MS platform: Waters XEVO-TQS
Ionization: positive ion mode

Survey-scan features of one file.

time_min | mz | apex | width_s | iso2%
5.32 | 222.308 | 4.3e6 | 10 | -
5.32 | 129.007 | 4.0e6 | 106 | -
5.32 | 188.241 | 4.0e6 | 14 | -
5.32 | 181.646 | 3.7e6 | 14 | -
5.32 | 163.459 | 3.6e6 | 24 | -
5.32 | 82.705 | 3.4e6 | 33 | -
5.32 | 222.372 | 3.4e6 | 12 | -
5.32 | 337.628 | 3.3e6 | 16 | -
5.32 | 111.331 | 2.6e6 | 29 | -
5.35 | 58.881 | 5.1e7 | 14 | -
5.35 | 58.753 | 4.5e7 | 16 | -
5.35 | 59.329 | 4.2e7 | 14 | -
5.35 | 58.625 | 4.0e7 | 14 | -
5.35 | 60.162 | 1.9e7 | 14 | -
5.35 | 268.348 | 1.6e7 | 12 | -
5.35 | 268.220 | 1.5e7 | 16 | -
5.35 | 56.127 | 1.3e7 | 14 | -
5.35 | 59.521 | 1.3e7 | 12 | -
5.35 | 56.319 | 1.3e7 | 12 | -
5.35 | 144.248 | 1.3e7 | 12 | -
5.35 | 60.354 | 1.2e7 | 14 | -
5.35 | 268.412 | 1.2e7 | 12 | -
5.35 | 55.743 | 1.2e7 | 14 | -
5.35 | 267.835 | 1.2e7 | 35 | -
5.35 | 55.679 | 1.1e7 | 14 | -
5.35 | 55.551 | 8.6e6 | 12 | -
5.35 | 279.553 | 7.6e6 | 59 | -
5.35 | 269.628 | 7.3e6 | 71 | -
5.35 | 82.961 | 7.0e6 | 12 | -
5.35 | 127.790 | 6.2e6 | 61 | -
5.35 | 82.833 | 6.0e6 | 10 | -
5.35 | 82.897 | 5.8e6 | 10 | -
5.35 | 83.217 | 5.4e6 | 10 | -
5.35 | 83.281 | 5.3e6 | 8 | -
5.35 | 83.345 | 5.2e6 | 10 | -
5.35 | 270.333 | 5.2e6 | 100 | -
5.35 | 209.373 | 5.2e6 | 10 | -
5.35 | 208.925 | 5.1e6 | 14 | -
5.35 | 209.181 | 5.1e6 | 16 | -
5.35 | 129.071 | 4.3e6 | 37 | -
5.35 | 82.641 | 4.3e6 | 8 | -
5.35 | 82.769 | 4.2e6 | 31 | -
5.35 | 236.459 | 4.1e6 | 10 | -
5.35 | 183.759 | 4.1e6 | 31 | -
5.35 | 270.461 | 4.0e6 | 37 | -
5.35 | 269.308 | 3.9e6 | 14 | -
5.35 | 221.860 | 3.9e6 | 8 | -
5.35 | 129.135 | 3.3e6 | 57 | -
5.35 | 280.001 | 3.3e6 | 55 | -
5.35 | 73.867 | 3.2e6 | 24 | -
5.35 | 237.676 | 3.2e6 | 16 | -
5.35 | 189.138 | 3.1e6 | 77 | -
5.39 | 59.009 | 5.3e7 | 16 | -
5.39 | 58.945 | 5.1e7 | 14 | -
5.39 | 59.137 | 5.0e7 | 14 | -
5.39 | 58.817 | 5.0e7 | 14 | -
5.39 | 145.465 | 3.7e7 | 16 | -
5.39 | 58.561 | 3.0e7 | 14 | -
5.39 | 59.393 | 3.0e7 | 14 | -
5.39 | 147.450 | 2.2e7 | 14 | -
5.39 | 59.842 | 2.1e7 | 16 | -
5.39 | 60.034 | 2.0e7 | 14 | -
5.39 | 59.906 | 2.0e7 | 14 | -
5.39 | 59.970 | 1.9e7 | 14 | -
5.39 | 55.935 | 1.7e7 | 16 | -
5.39 | 60.290 | 1.7e7 | 14 | -
5.39 | 59.457 | 1.6e7 | 16 | -
5.39 | 267.899 | 1.6e7 | 16 | -
5.39 | 268.156 | 1.6e7 | 16 | -
5.39 | 59.585 | 1.6e7 | 14 | -
5.39 | 267.963 | 1.5e7 | 18 | -
5.39 | 55.871 | 1.5e7 | 14 | -
5.39 | 268.091 | 1.4e7 | 18 | -
5.39 | 55.807 | 1.4e7 | 16 | -
5.39 | 58.433 | 1.4e7 | 12 | -
5.39 | 268.028 | 1.3e7 | 24 | -
5.39 | 268.284 | 1.3e7 | 14 | -
5.39 | 56.255 | 1.2e7 | 14 | -
5.39 | 147.514 | 1.2e7 | 12 | -
5.39 | 267.771 | 1.1e7 | 31 | -
5.39 | 55.615 | 9.8e6 | 14 | -
5.39 | 267.707 | 9.6e6 | 45 | -
5.39 | 268.476 | 9.5e6 | 14 | -
5.39 | 268.604 | 9.4e6 | 10 | -
5.39 | 233.642 | 9.2e6 | 98 | -
5.39 | 268.540 | 8.8e6 | 14 | -
5.39 | 208.989 | 7.0e6 | 12 | -
5.39 | 56.383 | 6.8e6 | 10 | -
5.39 | 270.077 | 6.6e6 | 84 | -
5.39 | 60.418 | 6.4e6 | 10 | -
5.39 | 142.967 | 6.2e6 | 43 | -
5.39 | 128.558 | 5.5e6 | 10 | -
5.39 | 143.351 | 5.4e6 | 18 | -
5.39 | 268.668 | 5.2e6 | 12 | -
5.39 | 222.052 | 5.1e6 | 8 | -
5.39 | 143.031 | 4.9e6 | 102 | -
5.39 | 270.397 | 4.8e6 | 61 | -
5.39 | 269.436 | 4.6e6 | 110 | -
5.39 | 209.437 | 4.5e6 | 10 | -
5.39 | 209.117 | 4.3e6 | 18 | -
5.39 | 237.996 | 4.2e6 | 14 | -
5.39 | 336.860 | 4.2e6 | 59 | -
5.39 | 279.745 | 4.0e6 | 10 | -
5.39 | 148.282 | 3.9e6 | 10 | -
5.39 | 150.395 | 3.8e6 | 41 | -
5.39 | 143.479 | 3.8e6 | 12 | -
5.39 | 268.860 | 3.4e6 | 12 | -
5.39 | 337.564 | 3.4e6 | 14 | -
5.39 | 138.612 | 2.5e6 | 14 | -
5.42 | 234.218 | 8.4e6 | 104 | -
5.42 | 268.732 | 7.5e6 | 10 | -
5.42 | 267.643 | 7.2e6 | 98 | -
5.42 | 337.308 | 5.3e6 | 49 | -
5.42 | 143.159 | 5.3e6 | 100 | -
5.42 | 453.901 | 4.8e6 | 55 | -
5.42 | 337.244 | 4.0e6 | 143 | -
5.42 | 189.266 | 3.4e6 | 37 | -
5.42 | 199.127 | 3.3e6 | 14 | -
5.42 | 178.316 | 3.3e6 | 14 | -
5.45 | 270.141 | 8.2e6 | 24 | -
5.45 | 267.579 | 7.7e6 | 86 | -
5.45 | 270.205 | 6.5e6 | 80 | -
5.45 | 337.116 | 5.5e6 | 71 | -
5.45 | 183.695 | 4.0e6 | 8 | -
5.45 | 209.053 | 3.8e6 | 18 | -
5.49 | 269.884 | 7.8e6 | 104 | -
5.49 | 269.692 | 7.7e6 | 43 | -
5.49 | 270.012 | 7.5e6 | 108 | -
5.49 | 139.893 | 7.1e6 | 8 | -
5.49 | 139.829 | 6.8e6 | 8 | -
5.49 | 139.637 | 4.9e6 | 8 | -
5.49 | 452.876 | 4.5e6 | 10 | -
5.49 | 452.812 | 3.6e6 | 8 | -
5.52 | 140.021 | 6.2e6 | 8 | -
5.52 | 140.149 | 5.1e6 | 8 | -
5.52 | 139.765 | 5.0e6 | 8 | -
5.52 | 139.573 | 4.4e6 | 12 | -
5.52 | 139.509 | 3.5e6 | 14 | -
5.56 | 216.929 | 1.5e7 | 14 | -
5.56 | 279.297 | 1.5e7 | 86 | -
5.56 | 139.957 | 5.5e6 | 10 | -
5.56 | 267.451 | 5.0e6 | 59 | -
5.59 | 217.185 | 1.6e7 | 12 | -
5.59 | 217.249 | 1.6e7 | 14 | -
5.59 | 216.993 | 1.5e7 | 10 | -
5.59 | 217.121 | 1.3e7 | 14 | -
5.59 | 217.057 | 1.3e7 | 12 | -
5.59 | 216.865 | 1.2e7 | 14 | -
5.59 | 216.737 | 1.1e7 | 10 | -
5.59 | 217.313 | 1.1e7 | 14 | -
5.59 | 217.377 | 1.1e7 | 14 | -
5.59 | 217.441 | 1.1e7 | 12 | -
5.59 | 216.801 | 1.0e7 | 14 | -
5.59 | 217.505 | 7.8e6 | 18 | -
5.59 | 216.673 | 7.7e6 | 10 | -
5.59 | 233.386 | 6.5e6 | 57 | -
5.59 | 217.633 | 6.4e6 | 10 | -
5.59 | 227.687 | 4.7e6 | 35 | -
5.59 | 265.850 | 3.2e6 | 14 | -
5.59 | 279.809 | 3.1e6 | 14 | -
5.62 | 235.819 | 9.0e6 | 100 | -
5.62 | 173.129 | 7.3e6 | 110 | -
5.62 | 228.071 | 5.6e6 | 14 | -
5.62 | 228.391 | 5.5e6 | 8 | -
5.62 | 228.199 | 5.4e6 | 8 | -
5.62 | 227.815 | 5.0e6 | 14 | -
5.62 | 189.074 | 4.8e6 | 29 | -
5.62 | 227.751 | 4.6e6 | 8 | -
5.66 | 144.248 | 1.5e7 | 14 | -
5.66 | 179.596 | 1.0e7 | 14 | -
5.66 | 233.706 | 8.9e6 | 106 | -
5.66 | 236.331 | 7.2e6 | 22 | -
5.66 | 163.651 | 6.3e6 | 84 | -
5.66 | 270.397 | 5.7e6 | 33 | -
5.66 | 58.305 | 5.7e6 | 10 | -
5.66 | 269.564 | 5.4e6 | 98 | -
5.66 | 83.409 | 5.0e6 | 10 | -
5.66 | 82.641 | 4.7e6 | 10 | -
5.66 | 150.203 | 4.5e6 | 31 | -
5.69 | 58.625 | 4.1e7 | 14 | -
5.69 | 59.970 | 2.2e7 | 14 | -
5.69 | 58.497 | 2.1e7 | 14 | -
5.69 | 59.778 | 1.9e7 | 14 | -
5.69 | 144.312 | 1.8e7 | 14 | -
5.69 | 56.063 | 1.8e7 | 16 | -
5.69 | 59.906 | 1.8e7 | 16 | -
5.69 | 60.226 | 1.5e7 | 16 | -
5.69 | 60.354 | 1.4e7 | 14 | -
5.69 | 278.721 | 1.3e7 | 92 | -
5.69 | 55.615 | 1.3e7 | 14 | -
5.69 | 59.521 | 1.1e7 | 18 | -
5.69 | 58.369 | 8.2e6 | 10 | -
5.69 | 236.267 | 8.0e6 | 65 | -
5.69 | 55.487 | 6.9e6 | 16 | -
5.69 | 82.897 | 6.9e6 | 10 | -
5.69 | 127.918 | 6.7e6 | 37 | -
5.69 | 226.790 | 6.3e6 | 102 | -
5.69 | 183.951 | 5.5e6 | 80 | -
5.69 | 83.345 | 5.4e6 | 10 | -
5.69 | 164.356 | 5.4e6 | 39 | -
